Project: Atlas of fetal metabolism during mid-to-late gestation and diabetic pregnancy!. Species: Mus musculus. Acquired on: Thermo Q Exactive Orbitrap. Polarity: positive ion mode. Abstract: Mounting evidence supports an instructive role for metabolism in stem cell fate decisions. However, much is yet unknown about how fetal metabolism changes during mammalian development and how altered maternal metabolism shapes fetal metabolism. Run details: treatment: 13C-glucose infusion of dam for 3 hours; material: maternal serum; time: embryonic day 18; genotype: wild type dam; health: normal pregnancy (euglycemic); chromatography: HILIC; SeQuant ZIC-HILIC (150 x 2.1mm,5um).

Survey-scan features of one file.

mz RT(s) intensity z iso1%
227.1242 236 5.1e5 1 7
158.1171 240 8.0e6 1 9
132.0652 240 1.5e6 1 8
192.0682 240 5.4e5 1 9
229.1538 240 4.3e5 1 12
141.0654 243 1.1e7 1 7
114.0552 243 7.1e5 1 7
181.0523 243 4.9e5 1 8
166.0857 246 3.9e7 1 10
120.0806 246 4.8e6 1 8
377.1724 246 5.1e5 1 19
226.0814 246 4.9e5 1 10
137.0804 255 3.9e6 1 5
154.1069 255 1.3e6 1 5
88.0759 258 1.6e7 1 4
88.0760 261 1.1e7 1 6
171.1122 265 1.3e6 - -
112.0505 265 8.1e5 1 4
144.1014 268 1.5e7 1 8
86.0967 268 1.6e6 1 6
217.0674 268 7.6e5 1 7
228.0969 268 7.4e5 1 10
132.0854 268 5.1e5 1 8
132.1416 268 4.5e5 1 7
132.1015 271 4.7e7 1 0
133.1048 271 3.4e6 1 3
209.0913 271 1.9e6 1 11
234.0762 271 7.1e5 1 8
76.0761 274 5.6e5 - -
204.1222 281 5.9e7 1 10
121.0718 281 1.3e7 1 10
198.0867 281 8.2e5 1 10
202.1180 287 6.4e5 1 9
118.0861 290 8.7e7 1 5
133.0313 293 1.2e6 1 9
118.1197 293 6.6e5 1 6
118.0905 293 6.3e5 1 17
118.0813 293 6.1e5 - -
118.1001 296 1.0e6 1 5
118.0820 296 6.5e5 - -
150.0578 300 2.3e7 1 6
133.0314 300 1.6e6 1 7
248.1482 300 1.4e6 1 13
189.0863 300 1.3e6 1 20
118.0517 300 8.7e5 1 6
118.0722 300 8.0e5 - -
118.0896 300 5.7e5 1 6
227.0782 303 1.3e6 1 11
118.1205 303 5.4e5 - -
243.0520 303 4.5e5 1 10
118.0533 303 4.3e5 1 12
409.1853 306 2.2e6 1 25
205.0964 309 2.2e7 1 12
188.0700 309 8.1e6 1 11
416.1832 309 9.0e5 1 20
146.0596 309 5.6e5 1 11
135.1205 312 8.2e5 1 6
134.1172 315 1.3e7 1 0
138.0545 315 4.3e6 1 7
147.0759 315 7.2e5 1 7
405.1405 318 6.7e6 1 18
332.1455 318 3.1e6 1 12
350.1018 318 3.0e6 1 12
139.0498 318 1.9e6 1 6
401.0956 321 5.0e6 1 11
304.1142 321 2.0e6 1 9
223.0332 321 1.5e6 1 6
218.0780 321 1.4e6 1 6
201.0515 324 2.5e7 1 5
104.0707 324 4.9e6 1 6
423.0773 324 2.7e6 1 12
188.1275 324 8.4e5 1 10
348.1402 324 5.9e5 1 10
434.1201 324 4.5e5 1 13
148.0963 328 1.6e6 1 6
318.1298 330 1.3e7 1 11
175.0707 330 6.7e5 1 10
170.0918 333 7.1e6 1 7
330.1297 333 2.6e6 1 11
329.1725 333 5.3e5 1 12
118.0861 337 3.8e7 1 6
127.0499 337 1.6e6 1 6
72.0812 337 1.4e6 1 5
130.0859 339 8.4e6 1 8
116.0705 342 2.1e7 - -
118.0776 346 1.0e6 - -
316.1141 346 7.9e5 1 12
116.0832 349 9.3e5 - -
203.1383 349 6.8e5 1 10
133.0603 352 4.8e6 - -
115.0503 352 1.4e6 1 16
70.0656 352 8.7e5 1 8
116.0658 352 6.8e5 - -
189.1226 355 1.8e6 1 9
327.1568 355 1.6e6 1 16
116.0565 355 1.6e6 1 6
116.1043 355 1.2e6 1 12
116.0705 358 1.4e8 1 8
231.1330 358 2.7e6 1 14
117.0677 358 5.0e5 - -
138.0520 358 4.4e5 - -
117.0737 361 1.2e7 1 5
248.1230 361 2.7e6 1 12
116.0368 361 1.2e6 1 8
116.0738 361 8.4e5 1 7
116.0573 364 1.1e6 1 8
116.0376 364 1.0e6 1 9
229.1537 364 4.7e5 1 14
182.0806 368 1.3e7 1 10
133.0604 368 1.1e7 1 5
115.0503 368 3.4e6 1 14
136.0752 368 9.6e5 1 10
165.0540 368 9.2e5 1 10
146.0806 371 1.1e6 1 6
155.0422 371 6.8e5 1 5
143.0810 371 6.3e5 1 7
122.0809 374 5.6e6 1 4
162.1118 377 6.7e7 1 8
160.1327 377 1.8e7 1 9
333.1674 377 5.5e5 1 12
146.1171 381 2.4e6 1 7
166.0526 381 1.9e6 1 6
191.1019 381 1.5e6 1 9
203.1383 381 1.3e6 1 9
162.0575 381 5.5e5 - -
175.1072 384 6.5e6 1 7
234.0761 384 7.1e5 1 8
197.0890 384 4.6e5 1 9
104.0707 393 2.5e6 1 5
259.0915 399 2.1e7 1 24
262.1015 399 1.6e6 - -
169.0351 399 7.7e5 - -
284.1328 399 6.4e5 1 15
263.1048 399 5.4e5 - -
241.1287 403 1.9e6 1 10
90.0552 406 4.7e5 - -
159.0508 409 5.8e6 1 5
282.1172 409 3.3e6 1 27
288.1372 409 2.6e6 1 4
183.0858 409 2.0e6 1 13
192.0649 409 1.4e6 1 9
163.0595 409 1.3e6 1 20
134.0808 409 1.1e6 1 6
252.1068 409 1.0e6 - -
148.0963 409 8.8e5 1 7
258.1269 409 8.7e5 1 17
200.1121 409 6.0e5 1 13
285.1272 409 4.5e5 1 26
120.0653 412 7.8e7 1 0
198.0966 412 1.8e7 1 21
102.0550 412 6.2e6 1 5
156.0760 412 4.9e6 - -
181.0326 412 2.3e6 1 5
201.1066 412 2.0e6 - -
180.0861 412 1.8e6 1 23
310.1116 412 1.7e6 1 13
142.0470 412 1.0e6 - -
239.1380 412 5.3e5 1 13
194.0839 412 5.0e5 1 9
274.0909 412 4.3e5 1 13
212.0943 415 3.1e7 1 7
204.1166 415 4.8e6 1 5
121.0686 415 4.6e6 1 1
713.0638 415 2.2e6 1 7
74.0605 415 2.2e6 1 3
711.0668 415 1.8e6 1 7
300.1276 415 1.4e6 1 24
203.0519 415 1.3e6 - -
120.0511 415 1.2e6 - -
717.0579 415 1.1e6 1 7
709.0698 415 9.9e5 1 6
332.0936 415 9.4e5 1 15
158.1534 415 8.8e5 1 12
186.1061 415 7.1e5 1 7
120.0619 415 7.0e5 - -
120.0602 415 6.9e5 - -
429.1696 415 5.5e5 1 18
203.1133 415 5.4e5 - -
229.1174 418 2.5e6 1 10
249.1072 418 2.3e6 1 9
120.0302 418 9.7e5 - -
120.0785 418 9.7e5 1 4
205.0812 418 8.5e5 1 7
120.0609 418 7.1e5 - -
120.0699 418 6.1e5 - -
331.1517 418 5.5e5 1 11
120.1015 418 4.4e5 - -
383.0848 421 1.1e6 1 10
120.0524 421 7.6e5 - -
405.0668 421 6.4e5 1 10
219.0466 421 5.6e5 1 22
502.1426 421 5.0e5 1 14
156.0762 424 8.2e7 1 7
157.0734 424 9.0e5 1 5
174.0867 424 4.9e5 - -
258.1090 427 6.1e6 1 9
90.0552 427 4.3e6 - -
110.0713 427 3.7e6 1 5
156.0965 427 8.2e5 1 7
156.0709 427 6.2e5 - -
156.0532 427 6.0e5 - -
132.0349 430 1.1e6 - -
209.0720 430 9.6e5 - -
156.0239 430 7.1e5 1 7
132.0262 430 6.3e5 - -
132.0666 433 4.4e7 1 6
148.0033 433 4.6e5 - -
93.0652 436 5.7e6 - -
133.0734 436 4.0e6 1 4
132.0704 436 1.6e6 - -
309.1277 436 1.1e6 - -
315.1478 436 1.0e6 1 18
132.0849 436 1.0e6 - -
310.1311 436 5.1e5 - -
132.0762 439 3.7e8 1 0
90.0552 439 2.0e7 1 13
133.0796 439 1.7e7 1 2
150.0858 439 3.6e6 1 13
215.0687 439 2.3e6 1 15
263.1450 439 1.5e6 1 9
218.0788 439 5.6e5 - -
465.0967 439 4.8e5 - -
132.0605 442 3.1e6 1 3
132.1158 442 2.9e6 1 5
132.0713 442 2.6e6 - -
91.0585 442 2.5e6 1 4
132.0813 442 2.4e6 - -
251.0354 442 1.2e6 - -
230.0948 442 1.2e6 - -
147.0275 442 1.1e6 - -
132.0873 442 8.7e5 - -
132.0829 442 8.7e5 - -
132.0901 442 6.3e5 - -
114.0661 442 6.1e5 - -
84.0446 442 5.5e5 - -
126.0217 445 1.5e7 1 2
147.1227 445 1.6e6 1 18
143.0481 445 1.2e6 - -
147.0692 445 1.1e6 - -
132.0954 445 1.1e6 1 16
132.0379 445 8.5e5 - -
129.0656 445 5.3e5 - -
108.0113 445 5.1e5 - -
147.0630 445 4.9e5 - -
147.0880 445 4.3e5 - -
147.0950 448 1.8e6 1 19
148.0730 448 1.5e6 - -
147.1244 448 1.2e6 - -
147.0759 451 2.0e8 1 19
130.0496 451 2.6e7 - -
150.0858 451 1.1e7 1 14
131.0530 451 5.6e6 - -
132.0567 451 4.7e6 - -
293.1442 451 2.2e6 - -
84.0447 451 7.8e5 - -
294.1476 451 7.7e5 - -
147.0969 454 1.3e6 - -
169.0577 454 8.9e5 1 18
295.1510 454 7.3e5 - -
147.0517 454 5.6e5 - -
147.0837 454 4.8e5 - -
101.0710 454 4.7e5 1 15
133.0601 458 4.8e6 - -
190.1178 458 1.1e6 1 7
147.0546 458 9.2e5 - -
177.0864 461 5.8e5 - -
249.1071 464 6.3e6 1 9
446.1848 464 2.7e6 1 16
219.0968 467 4.9e5 1 20
511.1063 467 4.6e5 1 36
217.0812 469 7.9e6 1 9
190.0703 469 7.1e5 1 16
331.1119 469 6.6e5 - -
288.0740 469 6.4e5 1 27
134.0444 469 5.6e5 - -
227.1131 469 5.4e5 1 10
292.9644 472 1.4e6 1 10
661.5815 472 7.4e5 1 15
330.8833 472 6.8e5 - -
353.0252 472 5.3e5 - -
331.0434 475 1.5e8 1 11
661.0799 475 1.6e7 1 23
372.0699 475 1.4e7 1 13
496.0618 475 6.7e6 2 34
349.0540 475 3.6e6 1 11
335.0362 475 3.1e6 1 13
488.0730 475 2.1e6 2 51
436.0859 475 1.8e6 1 16
186.5388 475 1.7e6 2 15
160.0599 475 1.6e6 1 7
293.1494 475 1.6e6 - -
293.2265 475 1.3e6 1 10
292.9599 475 1.3e6 - -
653.0915 475 1.2e6 2 63
73.4528 475 8.8e5 - -
390.0802 475 8.7e5 - -
293.1105 475 8.5e5 1 20
293.1188 475 6.3e5 - -
665.0725 475 6.3e5 1 26
623.1331 475 5.3e5 - -
498.0573 475 5.0e5 - -
818.1099 475 4.5e5 2 69
991.1164 475 4.5e5 1 34
293.0966 479 2.6e8 1 11
645.1025 479 1.1e7 1 35
975.1392 479 8.8e5 1 49
71.6776 479 5.9e5 - -
645.6035 479 5.8e5 - -
73.2735 479 4.7e5 - -
102.0542 479 4.6e5 - -
315.0660 482 1.0e8 1 23
629.1251 482 5.3e6 1 49
106.0499 482 3.0e6 1 6
293.0830 482 1.7e6 - -
293.0403 482 1.6e6 1 11
148.0599 482 1.4e6 1 18
499.0572 482 9.2e5 1 14
959.1608 482 6.3e5 1 66
420.1082 482 4.6e5 - -
184.0728 485 1.6e6 1 5
315.0075 485 6.5e5 - -
315.1284 485 5.9e5 - -
176.1025 491 2.8e7 - -
177.1058 491 6.3e6 - -
159.0760 491 4.0e6 1 21
178.1092 491 1.6e6 - -
162.0756 491 1.3e6 1 6
118.0610 491 1.3e6 1 7
179.1125 491 4.5e5 1 18
317.0548 494 7.6e5 1 11
355.0099 497 1.3e6 - -
357.0066 497 6.7e5 1 23
354.0104 497 5.7e5 - -
235.0916 504 2.4e7 1 9
276.1181 504 2.0e6 1 28
350.0138 504 1.3e6 - -
349.0162 507 1.3e6 - -
192.0320 507 1.2e6 1 13
351.0107 507 4.7e5 1 12
241.0303 510 2.6e6 1 6
176.0661 513 5.0e5 1 16
315.0779 516 9.4e6 1 11
372.1889 516 1.6e6 - -
126.1024 516 1.3e6 1 7
377.1442 519 6.5e5 - -
142.0260 529 5.4e5 - -
293.1090 539 1.3e6 1 12
416.8588 542 4.4e5 - -
192.0497 549 2.8e6 1 6
74.0969 552 5.7e5 1 5
337.1704 564 6.2e5 1 34
413.0427 564 5.3e5 1 22
343.1905 564 4.7e5 - -
104.1071 571 8.3e6 1 8
316.0681 571 6.8e5 1 9
317.0636 574 4.5e5 - -
104.1071 577 1.0e7 1 6
175.1436 577 1.3e6 - -
293.2259 580 2.2e6 - -
132.0646 580 6.8e5 - -
623.1329 580 6.6e5 1 27
293.0844 583 1.5e7 - -
331.0432 583 2.5e6 1 12
293.1279 583 1.9e6 - -
73.2735 583 1.5e6 - -
294.1524 583 6.9e5 - -
293.0962 586 9.2e8 1 11
160.0599 586 5.7e6 1 6
585.1836 586 2.4e6 1 19
102.0543 586 1.7e6 - -
471.0036 586 1.4e6 1 12
247.0914 586 6.2e5 - -
293.0889 589 1.4e7 - -
293.0800 589 7.0e6 1 9
293.2292 589 5.2e6 1 10
293.0749 589 2.7e6 - -
722.0679 589 7.6e5 1 24
294.2316 589 5.2e5 - -
293.1558 593 2.4e6 1 29
100.1121 596 5.3e5 - -
315.0784 599 1.5e7 1 11
203.1497 599 4.6e6 1 9
331.0525 599 6.0e5 1 10
100.1122 603 2.3e6 - -
100.1123 616 4.4e6 1 7
367.1332 616 4.3e5 1 15
248.0209 626 8.9e5 - -
309.0915 626 6.9e5 1 11
133.0275 626 5.8e5 - -
189.1592 643 2.0e6 1 9
315.0785 643 1.6e6 1 10
215.0153 646 6.8e6 1 25
210.0602 646 3.6e6 1 25
230.9894 646 6.7e5 1 22
407.0415 646 4.9e5 - -
191.1384 653 1.1e6 1 8
133.0968 659 8.7e6 1 9
116.0706 659 2.1e6 1 8
115.0866 659 8.0e5 1 6
161.1279 684 4.9e6 1 8
